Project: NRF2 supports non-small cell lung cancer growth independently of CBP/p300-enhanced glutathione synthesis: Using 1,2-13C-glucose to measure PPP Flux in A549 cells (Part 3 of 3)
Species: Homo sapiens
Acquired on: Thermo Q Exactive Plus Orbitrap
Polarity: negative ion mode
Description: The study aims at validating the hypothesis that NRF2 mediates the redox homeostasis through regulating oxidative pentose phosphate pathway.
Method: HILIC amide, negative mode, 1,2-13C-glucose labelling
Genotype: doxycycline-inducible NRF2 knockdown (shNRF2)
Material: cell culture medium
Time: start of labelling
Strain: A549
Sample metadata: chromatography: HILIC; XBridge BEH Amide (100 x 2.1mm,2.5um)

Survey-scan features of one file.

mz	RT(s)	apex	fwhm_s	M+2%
229.039	78	9.1e4	10	-
143.034	78	6.6e4	10	-
61.019	78	1.9e5	2	-
145.050	78	1.7e5	5	-
135.970	79	1.1e6	2	-
118.926	79	2.0e5	16	-
213.055	79	1.8e5	10	-
314.930	79	1.1e5	5	-
113.060	79	9.2e4	4	-
230.035	79	7.7e4	1	-
147.946	79	7.0e4	9	-
61.032	79	6.7e4	5	-
60.031	79	1.6e5	3	-
232.979	79	1.6e5	10	-
157.050	79	1.3e5	5	-
273.883	79	7.4e4	28	-
248.948	79	1.1e5	20	-
88.003	80	8.5e4	3	-
249.002	80	8.0e4	3	-
95.980	80	7.2e4	7	-
135.044	80	6.7e4	4	-
130.991	80	8.5e5	10	-
179.034	80	7.6e4	2	-
237.950	80	7.5e4	11	-
144.044	80	7.2e4	2	-
129.091	80	4.2e5	52	-
82.029	80	1.7e5	64	-
178.814	80	9.8e4	6	-
140.918	80	8.3e4	5	-
178.843	81	1.4e5	4	-
169.849	81	1.1e5	4	-
254.882	81	4.2e5	4	-
252.884	81	4.1e5	4	-
213.825	81	3.0e5	6	-
180.841	81	1.3e5	4	-
257.733	81	1.3e5	4	-
142.916	81	9.0e4	3	-
348.960	81	8.8e4	5	-
135.970	81	1.1e6	3	-
163.896	81	5.2e5	4	-
165.894	81	5.0e5	4	-
213.783	81	1.7e5	5	-
268.740	81	1.4e5	5	-
346.962	81	1.0e5	5	-
330.862	81	9.2e4	3	-
303.681	81	7.5e4	2	-
85.003	81	1.5e5	23	-
332.859	81	1.1e5	4	-
392.819	81	7.8e4	5	-
296.929	81	7.1e4	4	-
259.731	82	1.4e5	3	-
211.786	82	7.7e4	4	-
211.826	82	2.3e5	6	-
266.741	82	1.7e5	5	-
346.260	82	7.7e4	11	-
167.851	82	7.2e4	5	-
249.100	82	5.4e5	8	-
215.781	82	9.5e4	6	-
398.034	82	9.3e4	3	-
303.886	82	8.8e4	4	-
301.889	82	8.4e4	4	-
390.821	82	7.6e4	4	-
275.982	82	6.3e4	4	-
215.824	83	1.9e5	6	-
438.794	83	1.7e5	7	-
270.738	83	6.3e4	5	-
91.029	83	7.6e5	125	-
122.024	83	1.4e5	6	-
142.040	83	7.2e4	4	-
436.796	84	3.1e5	7	-
124.000	84	2.4e5	31	-
434.797	84	1.8e5	7	-
187.060	84	9.1e4	7	-
188.971	84	1.1e5	15	-
132.922	84	1.2e5	4	-
100.003	85	2.1e5	21	-
248.952	85	1.7e5	25	-
295.264	85	6.3e4	11	-
248.846	85	5.4e5	6	-
157.086	85	2.4e5	26	-
228.160	85	1.5e5	6	-
143.990	85	1.0e5	3	-
248.998	85	1.0e5	3	-
256.961	85	9.9e4	11	-
61.971	86	1.3e5	5	-
227.092	86	9.2e4	6	-
127.000	86	9.4e5	3	-
72.992	86	3.6e5	18	-
214.108	86	6.8e4	4	-
168.998	86	1.3e5	2	-
179.037	86	7.3e5	10	-
92.024	86	1.7e5	20	-
281.983	87	7.8e4	36	-
339.327	87	7.4e4	16	-
299.006	87	6.7e4	11	-
171.831	87	6.3e4	8	-
135.970	87	1.1e6	7	-
120.056	87	7.7e4	12	-
168.998	87	1.9e5	1	-
337.236	88	8.2e4	15	-
127.000	88	9.5e5	2	-
187.047	88	1.1e5	3	-
200.023	88	6.7e4	9	-
249.100	88	5.4e5	6	-
116.971	88	9.6e4	4	-
202.020	88	6.3e4	3	-
169.833	89	1.2e5	10	-
138.030	89	7.9e4	14	-
326.188	89	6.2e4	8	-
119.016	89	1.0e6	2	-
349.251	89	5.7e5	12	-
168.998	89	2.6e5	4	-
190.883	89	1.4e5	35	-
117.927	89	6.2e5	4	-
95.024	89	2.1e5	16	-
249.002	89	8.2e4	4	-
137.966	90	7.7e4	30	-
120.015	90	7.7e4	5	-
248.944	90	8.4e4	4	-
138.019	90	6.3e4	3	-
155.070	90	3.1e5	13	-
305.023	90	6.5e4	24	-
208.072	90	6.4e4	16	-
146.907	91	1.3e5	4	-
268.094	91	8.4e4	10	-
117.927	91	6.3e5	11	-
295.085	91	6.8e4	16	-
229.020	91	6.6e4	6	-
371.255	91	2.0e5	11	-
141.091	91	9.1e4	5	-
248.956	92	3.2e5	86	-
266.078	92	6.9e4	5	-
158.988	92	9.6e4	10	-
62.003	92	1.3e5	3	-
111.080	92	9.9e4	11	-
137.023	92	9.4e4	6	-
95.024	93	1.8e5	17	-
240.028	93	8.3e4	5	-
248.846	93	5.3e5	8	-
136.990	93	1.8e5	16	-
61.971	93	1.3e5	3	-
229.050	93	7.8e4	3	-
185.003	94	1.2e5	7	-
135.970	94	1.1e6	6	-
207.050	94	2.7e5	7	-
128.045	94	7.1e4	3	-
109.039	94	4.6e5	17	-
210.025	94	1.5e5	6	-
119.016	94	1.0e6	3	-
193.035	95	8.8e4	7	-
89.023	95	2.2e5	10	-
135.030	95	6.3e4	14	-
183.006	95	2.8e5	7	-
240.036	95	1.7e5	8	-
223.046	95	7.8e4	12	-
114.027	96	5.2e5	3	-
237.061	96	1.1e5	7	-
209.045	96	2.4e5	7	-
118.926	96	1.4e5	1	-
127.000	96	1.0e6	12	-
119.016	96	9.7e5	3	-
90.018	96	9.1e5	1	-
147.029	96	2.4e5	7	-
331.033	96	6.5e4	9	-
136.862	96	6.5e4	2	-
249.106	97	7.1e4	2	-
62.984	97	6.7e4	9	-
111.019	97	2.2e5	6	-
61.020	97	1.8e5	1	-
148.969	97	1.1e5	24	-
192.883	97	1.0e5	11	-
125.899	97	7.0e4	2	-
105.018	97	6.3e4	12	-
248.850	97	3.2e5	2	-
169.877	97	2.5e5	24	-
129.018	97	1.6e5	9	-
143.020	97	7.7e4	12	-
604.851	97	7.0e4	19	-
249.100	98	5.5e5	8	-
75.007	98	3.7e5	30	-
177.040	98	2.7e5	28	-
267.047	99	2.0e5	15	-
99.019	99	9.7e4	8	-
117.018	99	1.8e5	26	-
122.024	99	7.1e4	7	-
132.037	99	1.1e6	3	-
136.025	99	6.6e4	7	-
89.014	100	5.7e5	4	-
92.024	100	1.0e5	10	-
185.081	100	8.7e4	17	-
169.873	100	8.3e4	35	-
248.008	100	6.7e4	4	-
146.024	100	6.7e4	17	-
268.094	100	6.6e4	9	-
228.054	100	7.4e4	4	-
270.073	100	3.1e5	6	-
172.021	100	1.9e5	8	-
203.026	100	1.2e5	5	-
434.251	100	1.2e5	11	-
263.984	100	8.9e4	7	-
